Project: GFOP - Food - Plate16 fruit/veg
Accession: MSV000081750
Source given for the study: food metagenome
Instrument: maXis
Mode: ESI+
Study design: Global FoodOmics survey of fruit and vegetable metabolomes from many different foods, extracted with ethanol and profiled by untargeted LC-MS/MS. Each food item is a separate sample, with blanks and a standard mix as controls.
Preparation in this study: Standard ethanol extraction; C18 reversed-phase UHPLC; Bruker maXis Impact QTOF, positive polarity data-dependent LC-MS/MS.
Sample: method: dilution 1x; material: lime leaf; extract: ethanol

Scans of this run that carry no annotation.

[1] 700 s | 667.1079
M/Z:
192.1942 452.2793 545.4283 591.3730 613.4893 649.4147 664.5552 667.1028
Abund:
66 47 43 43 47 51 44 999

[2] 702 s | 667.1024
M/Z:
394.2414 423.2666 481.8105 533.3375 621.4286 651.4344 651.7713 652.0991 667.1064
Abund:
58 101 59 75 84 155 144 130 999

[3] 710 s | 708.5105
M/Z:
439.2026 495.2673 496.2690 551.3282 552.3293 553.3344 607.3900 608.3943 609.3976 663.4539 664.4560 665.4616
Abund:
93 745 288 999 326 77 892 482 112 826 419 92

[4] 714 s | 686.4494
M/Z:
394.2410 417.2441 423.2603 452.2881 472.2971 481.3041 568.3719 670.7763 671.1285 671.4487 683.4487 686.4510
Abund:
41 59 48 40 32 34 43 80 31 34 32 999

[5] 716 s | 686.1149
M/Z:
417.2429 423.2647 452.2841 475.2894 510.3299 533.3348 591.3643 670.7877 671.1081 683.4343 684.4366 686.1157
Abund:
39 46 49 95 65 40 59 98 70 43 52 999

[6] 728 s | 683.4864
M/Z:
313.2714 438.2954 615.3942 615.4926 616.4984 617.5079
Abund:
43 59 42 999 452 55

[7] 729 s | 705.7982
M/Z:
394.2517 417.2436 475.2925 481.3054 510.3265 533.3268 539.3486 641.5072 690.1146 690.4767 690.7949 705.7994
Abund:
60 73 69 63 70 63 50 134 76 80 73 999

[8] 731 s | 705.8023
M/Z:
200.1189 394.2526 423.7691 452.2765 481.3005 510.3244 690.1330 690.4656 690.7985 705.7964
Abund:
49 55 52 74 77 74 67 97 62 999

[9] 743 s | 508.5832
M/Z:
135.0019 506.5718 508.5825
Abund:
104 54 999

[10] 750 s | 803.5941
M/Z:
187.0360 188.0400 205.0477 639.5474 640.5519 641.5496 785.5853 803.5920
Abund:
474 56 41 627 328 73 26 999

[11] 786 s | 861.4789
M/Z:
261.2239 335.2576 341.3039 583.2491 584.2556 605.2357 606.2476 607.2499 609.2618 639.4957 640.4990 641.5130 791.4778 792.4832 861.4777
Abund:
10 17 17 62 21 52 21 25 8 28 14 47 20 12 999

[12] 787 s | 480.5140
M/Z:
228.2296 256.2604 480.5136
Abund:
30 111 999

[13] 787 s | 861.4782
M/Z:
283.0175 284.0208 301.2112 335.2591 575.5034 576.5079 583.2491 584.2524 603.5411 605.2361 606.2415 607.2466 608.2441 639.4941 640.4957 641.5087 791.4828 857.5085 858.5059 859.4549 859.5298 861.4741
Abund:
84 18 9 9 14 7 64 20 8 51 17 13 8 19 7 31 24 11 22 7 13 999
